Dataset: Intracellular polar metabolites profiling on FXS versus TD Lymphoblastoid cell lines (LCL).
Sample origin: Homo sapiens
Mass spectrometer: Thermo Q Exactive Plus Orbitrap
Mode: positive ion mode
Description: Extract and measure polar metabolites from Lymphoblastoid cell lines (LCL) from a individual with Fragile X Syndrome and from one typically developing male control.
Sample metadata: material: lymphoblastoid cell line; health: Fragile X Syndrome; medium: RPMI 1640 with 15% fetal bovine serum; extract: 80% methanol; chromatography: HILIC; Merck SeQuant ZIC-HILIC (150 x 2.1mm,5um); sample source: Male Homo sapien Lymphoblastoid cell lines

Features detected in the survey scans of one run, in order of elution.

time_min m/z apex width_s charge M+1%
4.43 354.119 1.1e5 22 - -
4.43 124.076 1.1e5 26 - -
4.43 229.170 9.5e4 10 - -
4.43 246.114 9.0e4 16 - -
4.43 140.143 8.9e4 19 - -
4.43 270.191 8.8e4 19 - -
4.43 294.184 8.5e4 10 - -
4.43 142.123 8.5e4 32 - -
4.43 156.158 8.1e4 12 - -
4.43 236.131 7.8e4 24 - -
4.43 128.143 7.6e4 66 - -
4.43 146.154 6.9e4 29 - -
4.43 305.157 6.8e4 19 - -
4.43 182.190 6.8e4 22 - -
4.43 155.118 6.5e4 9 - -
4.43 419.195 6.5e4 13 - -
4.43 185.111 6.3e4 16 - -
4.43 162.112 6.1e4 22 - -
4.43 556.442 5.9e4 11 - -
4.43 125.038 5.7e4 74 - -
4.43 134.118 5.3e4 19 - -
4.43 284.961 4.7e4 12 - -
4.46 145.986 2.7e5 20 - -
4.46 184.097 1.6e5 17 - -
4.46 152.107 8.0e4 73 - -
4.46 383.217 5.5e4 107 - -
4.46 109.101 5.2e4 10 - -
4.46 95.086 4.8e4 13 - -
4.46 206.067 3.6e4 16 - -
4.48 676.293 2.7e5 13 1 29
4.48 455.185 1.5e5 17 - -
4.48 101.060 8.6e4 56 - -
4.48 182.056 7.8e4 17 - -
4.48 168.138 4.7e4 78 - -
4.48 112.112 4.7e4 14 - -
4.51 266.079 1.9e5 42 - -
4.51 245.095 1.9e5 14 - -
4.51 221.116 7.9e4 12 - -
4.51 220.133 6.7e4 45 - -
4.51 165.102 4.2e4 10 - -
4.51 309.126 4.0e4 19 - -
4.53 114.061 1.1e5 12 - -
4.53 306.072 4.5e4 9 - -
4.55 116.071 3.6e5 84 - -
4.55 178.053 1.4e5 16 - -
4.55 90.055 1.2e5 35 - -
4.55 144.066 9.8e4 48 - -
4.55 161.096 5.0e4 23 - -
4.58 115.087 2.4e5 12 - -
4.58 114.062 1.5e5 9 - -
4.58 113.071 8.2e4 56 - -
4.58 154.123 7.8e4 59 - -
4.58 112.095 7.1e4 33 - -
4.58 114.072 7.0e4 13 - -
4.58 148.090 6.8e4 19 - -
4.58 136.087 6.0e4 58 - -
4.58 78.956 5.5e4 10 - -
4.58 128.082 5.2e4 62 - -
4.58 193.143 4.7e4 53 - -
4.60 152.022 9.7e4 16 - -
4.60 132.066 9.2e4 42 - -
4.60 357.156 4.7e4 9 - -
4.60 264.081 4.6e4 12 - -
4.60 166.072 4.1e4 14 - -
4.63 115.063 3.4e5 13 - -
4.63 81.045 1.5e5 271 - -
4.63 325.154 1.3e5 17 - -
4.63 138.128 8.9e4 40 - -
4.63 210.133 7.5e4 14 - -
4.63 100.040 7.2e4 68 - -
4.63 177.075 6.0e4 7 - -
4.63 192.102 4.5e4 27 - -
4.63 113.060 3.7e4 23 - -
4.63 206.147 3.1e4 9 - -
4.63 200.092 2.7e4 12 - -
4.65 171.076 1.8e5 20 - -
4.65 258.170 1.2e5 13 - -
4.65 141.139 8.2e4 20 - -
4.65 138.066 6.4e4 65 - -
4.65 132.081 5.1e4 20 - -
4.65 407.007 4.8e4 17 - -
4.65 452.394 4.5e4 56 - -
4.65 98.060 3.9e4 10 - -
4.65 228.123 3.8e4 10 - -
4.65 188.005 3.8e4 7 - -
4.65 184.133 3.1e4 16 - -
4.67 114.063 1.1e5 9 - -
4.67 276.126 9.5e4 27 - -
4.67 114.055 8.9e4 10 - -
4.67 345.046 6.6e4 14 - -
4.67 172.097 6.5e4 30 - -
4.67 345.052 6.3e4 12 - -
4.67 132.121 5.1e4 12 - -
4.70 367.068 7.3e4 19 - -
4.70 165.076 6.1e4 16 - -
4.70 345.026 6.1e4 13 - -
4.70 236.164 5.3e4 12 - -
4.70 237.087 4.3e4 12 - -
4.72 146.081 2.1e5 22 - -
4.72 86.271 1.3e5 19 - -
4.72 751.087 9.9e4 13 - -
4.72 85.029 5.4e4 14 - -
4.72 171.138 5.2e4 65 - -
4.72 468.389 4.9e4 48 - -
4.72 105.045 4.8e4 33 - -
4.72 153.102 4.6e4 12 - -
4.72 192.069 4.5e4 12 - -
4.72 188.201 3.6e4 13 - -
4.75 129.139 3.9e5 39 - -
4.75 305.136 3.4e5 10 - -
4.75 241.154 2.4e5 20 - -
4.75 215.139 1.5e5 19 - -
4.75 144.081 1.1e5 13 - -
4.75 180.138 1.0e5 65 - -
4.75 200.143 9.4e4 33 - -
4.75 307.267 9.2e4 27 - -
4.75 126.128 9.0e4 29 - -
4.75 312.238 9.0e4 23 - -
4.75 208.170 8.7e4 79 - -
4.75 150.091 8.1e4 12 - -
4.75 216.158 8.1e4 19 - -
4.75 300.088 8.1e4 14 - -
4.75 134.096 7.8e4 32 - -
4.75 106.112 7.4e4 13 - -
4.75 344.078 7.4e4 12 - -
4.75 233.078 7.4e4 29 - -
4.75 270.315 7.0e4 23 - -
4.75 133.076 6.2e4 22 - -
4.75 160.133 6.2e4 50 - -
4.75 204.051 6.2e4 12 - -
4.75 136.076 6.2e4 32 - -
4.75 173.078 5.8e4 19 - -
4.75 151.131 5.7e4 12 - -
4.75 112.112 5.3e4 79 - -
4.75 167.118 5.1e4 27 - -
4.75 220.143 5.0e4 20 - -
4.75 753.086 4.9e4 6 - -
4.75 156.158 4.8e4 9 - -
4.75 162.128 4.6e4 59 - -
4.75 177.106 4.1e4 12 - -
4.75 198.149 4.0e4 19 - -
4.75 223.114 3.9e4 7 - -
4.75 199.176 3.5e4 7 - -
4.75 116.144 3.3e4 27 - -
4.77 72.045 5.0e4 19 - -
4.77 761.586 4.2e4 20 - -
4.77 226.122 3.5e4 10 - -
4.77 167.093 3.2e4 13 - -
4.79 156.065 1.2e5 17 - -
4.79 103.055 1.1e5 13 - -
4.79 118.065 9.6e4 16 - -
4.79 128.071 9.3e4 36 - -
4.79 174.076 6.6e4 19 - -
4.79 344.881 4.3e4 9 - -
4.79 190.086 3.7e4 13 - -
4.79 96.064 3.5e4 20 - -
4.79 105.070 3.3e4 19 - -
4.82 158.118 2.6e5 17 - -
4.82 342.336 2.0e5 9 - -
4.82 370.368 8.2e4 9 - -
4.82 345.121 6.6e4 14 - -
4.82 87.094 5.2e4 9 - -
4.82 110.097 5.1e4 13 - -
4.82 368.352 5.1e4 6 - -
4.82 556.442 5.0e4 52 - -
4.82 159.100 4.3e4 39 - -
4.82 194.154 4.1e4 26 - -
4.82 206.154 4.1e4 32 - -
4.82 149.071 4.0e4 66 - -
4.82 209.154 3.6e4 9 - -
4.82 89.060 3.5e4 12 - -
4.82 228.196 2.9e4 10 - -
4.84 449.038 1.9e5 25 - -
4.84 210.050 9.7e4 13 - -
4.84 148.076 6.4e4 99 - -
4.84 149.096 6.0e4 88 - -
4.84 207.113 5.4e4 13 - -
4.87 149.060 7.6e4 26 - -
4.87 255.097 4.8e4 14 - -
4.87 206.147 3.6e4 26 - -
4.87 132.089 3.6e4 12 - -
4.87 215.094 2.9e4 10 - -
4.89 229.154 1.3e5 16 - -
4.89 94.045 4.6e4 46 - -
4.92 137.046 3.9e5 6 - -
4.92 188.092 5.8e4 20 - -
4.92 161.111 3.3e4 13 - -
4.92 139.112 3.2e4 55 - -
4.92 184.170 2.9e4 16 - -
4.94 208.064 9.2e4 17 - -
4.94 326.198 5.5e4 10 - -
4.94 115.095 4.2e4 28 - -
4.94 240.142 4.0e4 45 - -
4.94 125.082 3.7e4 52 - -
4.94 180.044 3.6e4 12 - -
4.94 256.059 3.2e4 19 - -
4.96 141.066 3.8e5 17 - -
4.96 273.167 4.9e4 25 - -
4.96 304.212 4.4e4 16 - -
4.96 104.142 2.9e4 10 - -
